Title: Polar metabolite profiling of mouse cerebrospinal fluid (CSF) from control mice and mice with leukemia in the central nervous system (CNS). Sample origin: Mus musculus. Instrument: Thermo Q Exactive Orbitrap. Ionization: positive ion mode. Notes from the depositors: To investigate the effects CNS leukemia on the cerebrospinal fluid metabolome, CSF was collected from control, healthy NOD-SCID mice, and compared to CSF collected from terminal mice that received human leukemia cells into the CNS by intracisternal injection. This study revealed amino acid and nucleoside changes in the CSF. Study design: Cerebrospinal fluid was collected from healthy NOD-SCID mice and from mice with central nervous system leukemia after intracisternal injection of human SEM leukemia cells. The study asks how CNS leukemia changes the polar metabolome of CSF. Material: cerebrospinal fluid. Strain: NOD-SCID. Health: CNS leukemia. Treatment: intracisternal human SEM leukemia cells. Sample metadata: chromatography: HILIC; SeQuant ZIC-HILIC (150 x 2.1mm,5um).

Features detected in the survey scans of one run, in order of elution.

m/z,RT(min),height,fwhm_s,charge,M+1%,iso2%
257.065,4.08,9.1e5,48,-,-,-
172.054,4.08,6.0e5,16,-,-,-
173.057,4.08,4.4e5,17,-,-,-
257.058,4.08,3.6e5,16,-,-,-
198.057,4.08,2.0e5,11,-,-,-
260.083,4.08,2.0e5,33,-,-,-
130.050,4.11,1.6e6,11,-,-,-
252.107,4.11,9.1e5,25,-,-,-
339.070,4.11,1.7e5,17,-,-,-
216.100,4.11,1.2e5,10,-,-,-
74.060,4.13,2.0e6,10,-,-,-
301.139,4.13,4.8e5,25,-,-,-
356.097,4.13,1.7e5,22,-,-,-
215.055,4.13,1.5e5,13,-,-,-
245.149,4.16,1.7e5,19,-,-,-
302.070,4.16,1.3e5,9,-,-,-
341.097,4.19,1.0e6,87,-,-,-
410.940,4.19,1.0e6,60,-,-,-
151.086,4.19,8.6e5,82,-,-,-
257.062,4.19,8.2e5,65,-,-,-
143.074,4.19,7.1e5,21,-,-,-
118.050,4.19,5.5e5,33,-,-,-
445.945,4.19,5.4e5,54,-,-,-
258.108,4.19,3.5e5,17,-,-,-
352.065,4.19,2.7e5,21,-,-,-
259.128,4.19,1.7e5,54,-,-,-
358.112,4.19,1.6e5,48,-,-,-
285.071,4.19,1.6e5,24,-,-,-
502.003,4.19,1.6e5,9,-,-,-
265.081,4.19,1.5e5,11,-,-,-
315.108,4.19,1.0e5,9,-,-,-
138.055,4.21,1.8e6,16,1,10,28
258.073,4.21,7.7e5,63,-,-,-
112.050,4.21,6.7e5,24,-,-,-
282.060,4.21,4.5e5,21,-,-,-
247.081,4.21,3.5e5,35,-,-,-
413.136,4.21,3.4e5,21,-,-,-
168.113,4.21,2.5e5,44,-,-,-
208.108,4.21,2.0e5,22,-,-,-
322.102,4.21,1.6e5,22,-,-,-
189.123,4.21,1.5e5,13,-,-,-
345.128,4.21,1.2e5,21,-,-,-
300.071,4.24,6.0e5,30,1,28,-
185.044,4.24,5.0e5,25,-,-,-
449.967,4.24,4.4e5,60,-,-,-
214.118,4.24,3.7e5,41,-,-,-
210.076,4.24,2.3e5,44,-,-,-
256.964,4.24,2.1e5,24,-,-,-
218.065,4.24,2.0e5,24,-,-,-
308.097,4.24,1.7e5,16,-,-,-
126.066,4.24,1.7e5,24,-,-,-
324.070,4.24,1.5e5,13,-,-,-
448.975,4.26,1.7e6,65,-,-,-
271.092,4.26,1.1e6,43,-,-,-
158.100,4.26,8.2e5,32,-,-,-
445.951,4.26,4.4e5,35,-,-,-
355.074,4.26,4.0e5,14,-,-,-
331.130,4.26,3.4e5,14,-,-,-
380.096,4.26,2.6e5,13,-,-,-
215.138,4.26,2.3e5,71,-,-,-
206.083,4.26,2.1e5,19,-,-,-
318.117,4.26,1.8e5,22,-,-,-
112.063,4.26,1.8e5,21,-,-,-
236.083,4.26,1.4e5,16,-,-,-
242.065,4.29,7.6e5,40,-,-,-
842.950,4.29,3.4e5,60,1,72,-
145.088,4.29,3.3e5,24,-,-,-
272.123,4.29,1.9e5,54,-,-,-
206.066,4.29,1.8e5,27,-,-,-
302.086,4.32,4.7e5,40,-,-,-
164.055,4.32,2.0e5,13,-,-,-
223.071,4.32,1.9e5,35,-,-,-
94.052,4.32,1.8e5,22,-,-,-
440.147,4.32,1.5e5,14,-,-,-
146.045,4.32,1.4e5,16,-,-,-
107.060,4.34,2.0e6,24,-,-,-
203.055,4.34,1.7e6,35,1,11,-
418.960,4.34,1.4e6,105,1,21,-
143.075,4.34,1.3e6,17,-,-,-
287.075,4.34,1.1e6,13,-,-,-
446.009,4.34,5.3e5,63,-,-,-
262.201,4.34,4.7e5,13,-,-,-
143.091,4.34,3.5e5,19,-,-,-
238.092,4.34,3.4e5,24,-,-,-
180.076,4.34,2.7e5,19,-,-,-
298.102,4.34,2.2e5,68,-,-,-
869.942,4.34,2.2e5,73,-,-,-
269.065,4.34,1.8e5,11,-,-,-
260.112,4.34,1.5e5,36,-,-,-
222.067,4.34,1.4e5,17,-,-,-
814.932,4.37,2.3e6,103,-,-,-
143.087,4.37,1.5e6,21,-,-,-
187.071,4.37,1.3e6,19,-,-,-
841.948,4.37,9.0e5,54,-,-,-
157.049,4.37,6.8e5,19,-,-,-
303.070,4.37,6.2e5,25,-,-,-
816.929,4.37,5.4e5,89,-,-,-
261.107,4.37,3.7e5,62,-,-,-
139.039,4.37,3.5e5,27,-,-,-
444.031,4.37,3.5e5,38,-,-,-
602.019,4.37,3.4e5,14,-,-,-
221.058,4.37,3.4e5,21,-,-,-
257.183,4.37,1.8e5,11,-,-,-
228.092,4.37,1.7e5,9,-,-,-
482.403,4.37,1.6e5,14,-,-,-
112.039,4.40,1.6e6,22,-,-,-
143.035,4.40,4.5e5,21,-,-,-
269.076,4.40,2.2e5,33,-,-,-
210.133,4.42,2.0e5,22,-,-,-
80.049,4.42,1.7e5,76,-,-,-
144.078,4.45,1.6e6,22,-,-,-
143.077,4.45,1.2e6,6,-,-,-
143.089,4.45,5.5e5,19,-,-,-
245.076,4.45,5.1e5,30,-,-,-
143.127,4.45,5.1e5,16,-,-,-
164.091,4.45,4.6e5,32,-,-,-
298.120,4.45,1.7e5,16,-,-,-
328.113,4.45,1.5e5,13,-,-,-
216.100,4.45,1.3e5,14,-,-,-
115.086,4.48,3.1e5,14,-,-,-
178.071,4.48,2.5e5,54,-,-,-
399.082,4.48,2.0e5,13,-,-,-
570.046,4.48,1.8e5,24,-,-,-
294.112,4.50,4.3e5,19,-,-,-
175.107,4.50,2.6e5,44,-,-,-
167.045,4.50,1.8e5,33,-,-,-
120.044,4.50,1.5e5,82,-,-,-
163.050,4.50,1.4e5,25,-,-,-
154.073,4.50,1.2e5,24,-,-,-
295.109,4.53,1.5e6,27,1,17,-
243.049,4.53,1.0e6,14,-,-,-
815.934,4.53,7.2e5,87,-,-,-
199.071,4.53,6.9e5,59,-,-,-
128.042,4.53,2.5e5,44,-,-,-
259.044,4.53,2.0e5,33,-,-,-
115.123,4.53,1.9e5,48,-,-,-
817.930,4.53,1.7e5,68,-,-,-
170.044,4.53,1.6e5,16,-,-,-
218.065,4.53,1.6e5,33,-,-,-
167.101,4.53,1.5e5,13,-,-,-
168.089,4.53,1.5e5,59,-,-,-
166.072,4.56,1.5e6,19,-,-,-
158.081,4.56,9.3e5,63,-,-,-
146.117,4.56,2.9e5,33,-,-,-
299.104,4.56,2.2e5,17,-,-,-
200.103,4.56,1.8e5,52,-,-,-
112.112,4.56,1.8e5,36,-,-,-
265.081,4.56,1.7e5,14,-,-,-
118.082,4.56,1.5e5,11,-,-,-
388.253,4.56,1.2e5,16,-,-,-
218.138,4.58,1.0e6,33,-,-,-
115.063,4.58,4.8e5,16,-,-,-
113.023,4.58,2.4e5,30,-,-,-
378.074,4.58,1.8e5,13,-,-,-
228.097,4.58,1.8e5,14,-,-,-
245.149,4.58,1.6e5,14,-,-,-
330.117,4.58,1.4e5,24,-,-,-
326.133,4.58,1.4e5,27,-,-,-
224.055,4.61,1.1e6,36,1,12,-
128.034,4.61,9.9e5,14,-,-,-
257.058,4.61,2.9e5,19,-,-,-
122.060,4.61,2.7e5,14,-,-,-
417.996,4.61,2.4e5,14,-,-,-
275.087,4.61,2.4e5,55,-,-,-
342.100,4.61,2.3e5,82,-,-,-
413.099,4.61,2.3e5,16,-,-,-
364.989,4.61,1.9e5,13,-,-,-
411.943,4.61,1.8e5,51,-,-,-
204.105,4.61,1.5e5,21,-,-,-
401.070,4.61,1.4e5,22,-,-,-
147.076,4.61,1.2e5,21,-,-,-
414.232,4.61,1.0e5,11,-,-,-
164.082,4.63,7.6e5,14,-,-,-
272.076,4.63,6.0e5,30,-,-,-
258.169,4.63,5.0e5,13,-,-,-
372.091,4.63,2.1e5,17,-,-,-
256.968,4.63,1.9e5,36,-,-,-
208.108,4.63,1.7e5,40,-,-,-
241.154,4.66,1.8e6,32,-,-,-
260.076,4.66,7.1e5,97,-,-,-
184.108,4.66,6.5e5,65,-,-,-
126.068,4.66,2.3e5,27,-,-,-
260.084,4.66,1.7e5,29,-,-,-
367.076,4.66,1.7e5,33,-,-,-
293.076,4.66,1.1e5,43,-,-,-
120.081,4.69,1.9e6,8,-,-,-
157.060,4.69,1.9e6,21,-,-,-
221.121,4.69,5.9e5,97,-,-,-
301.102,4.69,5.7e5,100,-,-,-
299.123,4.69,4.2e5,30,-,-,-
120.068,4.69,3.3e5,32,-,-,-
296.075,4.69,2.0e5,60,-,-,-
97.076,4.69,1.8e5,16,-,-,-
459.974,4.69,1.7e5,13,-,-,-
299.087,4.69,1.6e5,22,-,-,-
576.003,4.69,1.4e5,19,-,-,-
159.149,4.69,1.4e5,8,-,-,-
210.196,4.69,1.2e5,16,-,-,-
199.180,4.69,1.2e5,16,-,-,-
140.143,4.71,3.2e5,13,-,-,-
